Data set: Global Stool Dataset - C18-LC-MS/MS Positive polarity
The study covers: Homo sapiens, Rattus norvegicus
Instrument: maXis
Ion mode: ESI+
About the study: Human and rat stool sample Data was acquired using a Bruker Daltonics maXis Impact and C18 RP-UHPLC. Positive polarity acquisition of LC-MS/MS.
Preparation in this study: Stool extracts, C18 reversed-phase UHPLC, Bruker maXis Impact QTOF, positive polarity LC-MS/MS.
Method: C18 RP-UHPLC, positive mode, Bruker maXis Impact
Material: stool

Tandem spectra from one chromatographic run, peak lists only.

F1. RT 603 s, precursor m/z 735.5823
103.035:23 109.100:22 133.082:18 136.118:20 149.129:27 151.141:19 163.136:18 165.087:18 168.103:20 177.155:38 195.134:19 237.176:25 245.219:19 291.226:21 301.134:50 323.275:42 341.280:18 358.195:47 359.120:25 359.286:100 359.346:18 360.299:27 361.122:22 400.317:19 451.264:22 455.305:27 719.419:19 720.438:19

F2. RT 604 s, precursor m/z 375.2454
107.085:10 108.085:10 133.106:8 135.114:9 138.110:9 145.104:15 146.085:8 147.115:8 149.138:15 154.052:9 154.071:8 159.111:14 173.027:11 189.172:9 222.087:9 231.033:9 239.167:10 241.191:8 245.222:12 247.207:9 263.202:8 326.089:8 345.243:11 347.261:13 351.144:9 359.283:8 373.195:10 375.245:100

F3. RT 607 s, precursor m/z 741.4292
140.086:2 149.131:2 169.099:3 181.083:2 191.088:2 217.074:2 297.258:2 319.222:2 320.221:2 353.153:3 355.163:2 359.287:4 363.124:2 366.261:2 399.307:2 447.169:2 447.281:2 452.274:2 456.286:2 459.153:2 552.431:2 558.699:2 572.243:2 646.087:2 672.642:2 684.404:2 738.473:2 741.431:100

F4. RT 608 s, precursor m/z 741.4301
135.083:1 147.071:1 165.088:1 183.115:2 195.073:2 195.134:2 203.128:1 209.109:1 247.199:2 261.169:1 264.091:1 270.068:1 315.176:1 353.156:2 353.259:2 355.155:2 361.272:2 375.251:2 399.704:1 444.224:2 446.266:2 458.293:2 599.364:1 683.430:3 684.449:1 738.713:2 739.484:1 741.433:100

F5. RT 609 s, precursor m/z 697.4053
105.073:1 121.101:1 133.102:1 149.128:1 151.144:1 175.146:1 184.070:1 205.154:1 207.122:1 223.166:1 248.206:1 271.959:1 303.253:1 319.219:3 320.224:1 327.224:1 357.238:2 358.307:1 361.265:5 363.268:1 391.248:1 398.235:1 399.194:1 399.244:1 639.395:2 640.396:2 695.466:1 697.406:100

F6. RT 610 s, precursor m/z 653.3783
152.074:1 165.085:1 166.052:1 181.104:1 200.057:1 214.074:1 243.065:1 253.106:1 279.221:2 291.212:1 317.210:1 319.219:7 320.232:2 331.244:1 333.231:1 333.274:1 345.230:2 355.227:1 357.232:2 361.146:1 361.264:3 468.786:1 511.210:1 567.263:2 568.297:1 595.373:8 596.386:2 653.379:100

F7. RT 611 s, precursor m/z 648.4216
103.038:83 119.083:17 121.065:33 131.071:20 133.084:21 135.078:16 147.066:20 149.088:12 165.088:19 166.086:15 175.092:22 191.088:18 207.121:12 209.114:14 235.109:23 247.199:71 248.202:15 291.228:65 292.226:18 319.220:100 320.220:23 325.210:18 327.221:35 345.238:23 351.152:13 351.242:44 550.244:16 648.415:37

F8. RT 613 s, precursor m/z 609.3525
107.091:1 145.097:1 161.123:1 170.087:1 185.040:1 199.092:1 200.057:1 215.076:1 247.207:1 291.226:1 301.129:3 302.129:1 319.226:2 328.227:1 353.194:1 357.232:1 461.930:1 468.244:1 523.235:1 524.238:1 551.341:6 552.349:4 602.687:1 605.384:1 607.376:1 607.449:1 607.824:1 609.353:100

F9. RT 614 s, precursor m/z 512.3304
109.099:14 121.099:20 135.116:37 136.036:21 147.115:14 149.130:24 154.047:26 161.130:17 163.108:13 163.145:22 177.124:27 177.161:16 189.160:16 191.140:15 203.175:12 218.078:23 236.087:40 250.102:12 264.115:12 318.164:14 323.268:28 324.274:11 330.163:17 332.181:11 341.278:44 342.280:12 494.319:100 495.320:36

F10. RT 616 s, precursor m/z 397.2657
99.080:12 115.074:14 121.059:20 127.071:15 131.083:15 133.100:21 135.046:15 135.114:13 146.095:12 147.112:22 148.037:13 155.064:15 155.102:14 163.077:22 163.150:14 178.141:14 191.090:15 191.181:19 195.139:13 201.159:15 203.177:13 215.188:14 254.192:15 255.214:21 268.176:17 337.188:13 366.208:16 397.263:100

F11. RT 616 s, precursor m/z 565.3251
127.034:4 130.997:3 139.034:3 142.937:6 149.132:4 155.035:3 175.154:3 175.991:3 214.868:3 223.184:3 234.742:3 267.096:4 280.192:4 289.238:3 291.229:3 323.241:4 328.242:3 357.278:3 390.223:3 413.244:3 437.358:3 473.250:3 486.357:3 495.243:4 507.322:11 508.305:3 562.412:4 565.326:100

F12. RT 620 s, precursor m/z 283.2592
91.053:22 93.069:23 95.084:57 97.065:50 97.101:19 101.059:12 105.068:14 107.083:92 108.087:11 109.100:41 111.079:31 111.114:15 121.099:70 123.114:19 125.095:23 135.114:100 136.116:13 139.109:45 149.129:62 153.124:26 163.145:46 164.149:15 167.140:32 177.160:28 181.156:18 191.175:16 205.191:20 247.235:16
